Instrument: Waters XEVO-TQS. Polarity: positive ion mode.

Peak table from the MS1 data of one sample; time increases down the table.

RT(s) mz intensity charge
99 113.000 2.9e6 -
99 507.377 2.9e6 -
99 141.307 2.9e6 -
99 113.064 2.8e6 -
99 131.252 2.5e6 -
99 134.070 2.4e6 -
99 144.316 2.2e6 -
99 155.972 2.0e6 -
100 123.759 4.2e6 -
100 116.458 3.9e6 -
100 149.184 3.8e6 -
100 142.523 3.1e6 -
100 130.227 3.1e6 -
100 111.399 3.1e6 -
100 130.868 3.0e6 -
100 144.124 3.0e6 -
100 148.543 2.9e6 -
100 219.241 2.6e6 -
100 131.060 2.4e6 -
100 133.173 2.3e6 -
101 131.893 3.6e6 -
101 219.049 2.9e6 -
101 106.148 2.7e6 -
101 98.334 2.1e6 -
102 199.454 3.4e6 -
102 427.536 3.3e6 -
102 56.001 3.0e6 -
102 101.985 2.8e6 -
102 157.189 2.5e6 -
102 55.681 2.5e6 -
102 142.459 2.4e6 -
103 84.757 3.1e6 -
103 140.858 3.1e6 -
103 55.745 2.8e6 -
103 218.857 2.6e6 -
103 99.999 2.6e6 -
103 165.834 2.4e6 -
103 133.686 1.9e6 -
104 115.562 3.2e6 -
104 115.690 3.1e6 -
104 218.729 3.0e6 -
104 132.277 2.8e6 -
104 199.262 2.6e6 -
105 143.868 3.5e6 -
105 97.566 3.4e6 -
105 87.639 2.9e6 -
105 156.612 2.2e6 -
105 148.479 1.8e6 -
106 141.243 4.2e6 -
106 130.804 3.5e6 -
106 87.959 3.4e6 -
106 88.151 3.3e6 -
106 131.124 2.4e6 -
106 161.799 2.3e6 -
107 88.279 3.1e6 -
107 161.863 2.6e6 -
107 139.065 2.3e6 -
107 143.676 2.3e6 -
107 156.164 2.2e6 -
108 144.637 3.3e6 -
108 157.060 2.8e6 -
108 218.985 2.6e6 -
108 112.744 2.2e6 -
108 132.341 2.0e6 -
109 148.735 3.7e6 -
109 100.064 3.5e6 -
109 60.548 3.0e6 -
109 130.099 2.1e6 -
109 133.173 1.7e6 -
110 131.764 3.7e6 -
110 98.270 3.5e6 -
110 56.193 2.8e6 -
111 148.671 3.8e6 -
111 121.646 3.5e6 -
111 85.077 2.9e6 -
111 73.485 2.2e6 -
111 97.246 2.1e6 -
112 84.629 3.6e6 -
112 141.307 3.3e6 -
112 132.213 3.3e6 -
112 127.730 2.8e6 -
112 134.134 2.5e6 -
112 110.567 2.4e6 -
112 84.693 2.3e6 -
112 161.543 2.0e6 -
113 144.124 3.8e6 -
113 165.514 3.2e6 -
113 219.113 3.0e6 -
113 115.626 2.8e6 -
113 87.575 2.8e6 -
113 130.035 2.5e6 -
113 129.715 2.3e6 -
113 167.051 2.0e6 -
113 184.789 2.0e6 -
114 87.895 3.2e6 -
114 56.129 3.1e6 -
114 56.001 2.9e6 -
114 128.370 2.8e6 -
114 427.728 2.7e6 -
114 105.827 2.6e6 -
114 139.001 2.5e6 -
114 161.735 2.4e6 -
114 97.502 2.0e6 -
115 56.065 3.6e6 -
115 138.809 3.1e6 -
115 199.326 2.7e6 -
115 130.676 2.7e6 -
115 184.981 2.7e6 -
115 121.134 2.6e6 -
116 128.306 3.5e6 -
116 128.050 3.3e6 -
116 144.316 3.0e6 -
116 141.243 2.8e6 -
116 156.804 2.5e6 -
116 165.706 2.4e6 -
116 121.198 2.3e6 -
116 198.622 2.1e6 -
116 176.528 2.1e6 -
117 183.509 3.4e6 -
117 161.992 2.2e6 -
118 144.829 3.5e6 -
118 106.084 2.5e6 -
118 74.702 2.4e6 -
118 218.921 2.2e6 -
118 428.304 2.1e6 -
118 132.405 1.9e6 -
119 144.188 3.2e6 -
119 73.485 2.8e6 -
119 113.128 2.7e6 -
119 103.970 2.0e6 -
119 149.312 1.9e6 -
120 148.927 4.1e6 -
120 140.922 3.4e6 -
120 129.971 3.1e6 -
120 127.666 3.0e6 -
120 142.395 2.9e6 -
120 156.676 2.8e6 -
120 55.745 2.8e6 -
120 112.872 2.8e6 -
120 131.636 2.5e6 -
120 132.277 2.4e6 -
120 143.356 2.3e6 -
120 133.878 2.3e6 -
120 106.020 2.3e6 -
120 166.859 2.0e6 -
120 100.256 1.9e6 -
121 85.141 3.1e6 -
121 143.612 2.6e6 -
121 132.085 2.6e6 -
121 110.567 2.2e6 -
121 183.188 2.1e6 -
121 115.562 1.8e6 -
122 132.149 2.6e6 -
123 156.996 3.1e6 -
123 105.956 2.9e6 -
123 123.567 2.6e6 -
123 85.269 2.5e6 -
123 84.821 2.5e6 -
123 84.885 2.2e6 -
124 145.021 4.1e6 -
124 176.592 3.8e6 -
124 165.450 3.1e6 -
124 111.399 2.9e6 -
124 134.070 2.7e6 -
124 105.891 2.4e6 -
124 87.703 2.3e6 -
124 171.277 2.3e6 -
124 138.745 2.1e6 -
125 130.932 2.9e6 -
125 99.999 2.5e6 -
125 132.341 2.2e6 -
125 84.565 1.9e6 -
126 97.053 3.9e6 -
126 177.489 2.8e6 -
126 130.740 2.4e6 -
127 97.182 2.8e6 -
127 163.144 2.6e6 -
127 171.213 2.4e6 -
127 101.985 2.3e6 -
127 143.548 2.3e6 -
127 106.084 2.1e6 -
127 129.075 1.8e6 -
128 156.868 3.4e6 -
128 88.279 2.8e6 -
128 130.612 2.4e6 -
128 123.503 2.4e6 -
128 428.048 2.3e6 -
128 166.154 1.9e6 -
129 124.272 3.8e6 -
129 116.074 3.5e6 -
129 55.937 3.4e6 -
129 157.189 3.3e6 -
129 183.124 3.0e6 -
129 144.701 2.8e6 -
129 428.112 2.6e6 -
129 150.464 2.5e6 -
129 180.435 2.3e6 -
129 159.750 2.2e6 -
129 173.967 2.0e6 -
130 145.277 3.8e6 -
130 174.799 2.5e6 -
130 74.638 2.5e6 -
130 144.573 2.2e6 -
130 119.212 2.1e6 -
130 121.005 2.0e6 -
130 184.533 2.0e6 -
130 130.163 1.8e6 -
131 166.026 3.1e6 -
131 141.114 2.8e6 -
131 218.729 2.1e6 -
131 74.958 2.0e6 -
131 179.026 1.8e6 -
132 124.208 4.5e6 -
132 74.382 3.3e6 -
132 56.129 2.8e6 -
132 198.622 2.6e6 -
132 74.830 2.1e6 -
133 129.651 2.3e6 -
133 165.834 1.7e6 -
134 131.252 3.4e6 -
134 100.128 3.1e6 -
134 148.735 3.0e6 -
134 84.693 2.8e6 -
134 182.932 2.3e6 -
134 87.703 2.3e6 -
134 130.548 1.9e6 -
135 148.607 3.5e6 -
135 113.000 3.0e6 -
135 131.957 2.5e6 -
135 149.504 2.4e6 -
135 132.085 2.2e6 -
135 128.947 2.2e6 -
135 129.267 2.1e6 -
136 160.519 3.3e6 -
136 144.252 3.1e6 -
136 121.582 3.1e6 -
136 157.189 3.0e6 -
136 88.023 2.7e6 -
136 133.814 2.7e6 -
136 96.925 2.7e6 -
137 115.818 4.4e6 -
137 97.118 3.4e6 -
137 142.587 2.5e6 -
137 118.444 2.3e6 -
137 113.064 2.3e6 -
137 134.006 2.1e6 -
137 162.056 1.9e6 -
138 131.060 3.0e6 -
138 167.115 2.1e6 -
138 507.441 1.9e6 -
138 166.923 1.7e6 -
139 176.528 3.5e6 -
139 84.885 3.2e6 -
139 132.149 2.9e6 -
139 160.134 2.3e6 -
140 87.767 3.4e6 -
140 122.350 3.0e6 -
140 144.060 2.8e6 -
140 116.266 2.7e6 -
140 127.602 2.7e6 -
140 142.459 2.7e6 -
140 99.871 2.6e6 -
140 123.567 2.4e6 -
140 141.435 2.0e6 -
141 148.543 3.1e6 -
141 88.215 2.7e6 -
141 144.188 2.5e6 -
141 132.981 1.9e6 -
141 130.740 1.8e6 -
142 55.873 4.0e6 -
142 60.548 3.3e6 -
142 97.694 2.9e6 -
142 106.148 2.3e6 -
142 185.110 2.2e6 -
142 160.262 2.1e6 -
143 97.566 3.0e6 -
143 87.639 2.7e6 -
143 55.681 2.6e6 -
143 106.212 2.6e6 -
143 200.415 2.3e6 -
143 199.390 2.3e6 -
143 138.809 2.3e6 -
144 113.192 3.3e6 -
144 161.543 3.0e6 -
145 184.469 2.4e6 -
145 160.070 2.3e6 -
145 182.868 2.3e6 -
145 161.992 2.1e6 -
145 175.824 1.7e6 -
146 219.241 3.4e6 -
146 157.060 3.1e6 -
146 116.394 2.8e6 -
146 97.053 2.3e6 -
146 134.134 2.2e6 -
146 159.686 2.0e6 -
147 97.886 4.7e6 -
147 132.085 2.8e6 -
147 156.740 2.4e6 -
147 110.567 2.2e6 -
149 85.013 3.3e6 -
149 171.341 3.1e6 -
149 133.750 1.7e6 -
150 278.602 5.0e6 -
150 73.485 3.3e6 -
150 198.686 3.0e6 -
150 145.213 2.9e6 -
150 55.616 2.7e6 -
150 96.861 2.6e6 -
150 132.981 2.5e6 -
150 99.935 2.2e6 -
150 132.597 2.2e6 -
150 133.878 2.0e6 -
151 144.829 4.0e6 -
151 159.366 4.0e6 -
151 74.894 3.0e6 -
151 161.479 2.9e6 -
151 149.312 2.8e6 -
151 132.341 2.6e6 -
151 130.868 2.6e6 -
151 56.257 2.5e6 -
151 159.942 2.3e6 -
151 106.020 2.2e6 -
151 428.048 2.0e6 -
151 182.932 2.0e6 -
151 156.100 1.9e6 -
152 142.715 3.8e6 -
152 88.215 2.9e6 -
152 218.857 2.8e6 -
152 85.269 2.8e6 -
152 134.070 2.7e6 -
152 143.356 2.7e6 -
152 140.794 2.7e6 -
152 130.932 2.6e6 -
152 143.612 2.4e6 -
152 129.843 2.0e6 -
153 131.957 2.7e6 -
153 112.808 2.3e6 -
153 126.961 1.7e6 -
154 142.587 3.9e6 -
154 131.060 3.1e6 -
154 61.317 3.1e6 -
154 162.120 2.9e6 -
154 75.150 2.3e6 -
154 144.573 1.7e6 -
155 143.996 3.4e6 -
155 144.765 3.2e6 -
155 141.050 3.0e6 -
155 113.000 2.6e6 -
155 156.932 2.5e6 -
155 132.725 2.4e6 -
155 100.064 2.3e6 -
155 130.099 2.2e6 -
155 115.178 1.9e6 -
155 75.086 1.9e6 -
156 183.509 4.0e6 -
156 132.277 3.2e6 -
156 144.637 2.7e6 -
156 141.178 2.5e6 -
156 128.370 2.5e6 -
157 143.548 3.2e6 -
158 55.809 3.3e6 -
158 130.227 2.5e6 -
158 130.676 2.4e6 -
158 98.334 2.3e6 -
158 161.671 2.0e6 -
158 178.257 2.0e6 -
159 141.499 4.1e6 -
159 145.149 3.2e6 -
159 138.937 2.6e6 -
159 113.128 2.5e6 -
159 159.878 2.1e6 -
159 185.238 2.0e6 -
159 143.612 2.0e6 -
159 130.292 1.9e6 -
160 200.286 4.9e6 -
160 113.256 3.7e6 -
160 55.937 3.4e6 -
160 130.996 3.4e6 -
160 106.084 3.3e6 -
160 508.273 3.3e6 -
160 73.485 3.0e6 -
160 141.243 2.7e6 -
160 97.053 2.4e6 -
160 97.566 2.4e6 -
160 183.124 2.2e6 -
161 149.248 3.7e6 -
161 142.395 2.9e6 -
161 140.730 2.8e6 -
161 131.700 2.7e6 -
162 199.326 3.5e6 -
162 182.932 3.4e6 -
162 84.885 3.4e6 -
162 119.212 2.1e6 -
162 160.070 2.1e6 -
163 219.177 2.8e6 -
163 138.745 2.6e6 -
163 99.999 2.2e6 -
164 123.567 3.3e6 -
164 181.459 3.0e6 -
164 138.681 2.6e6 -
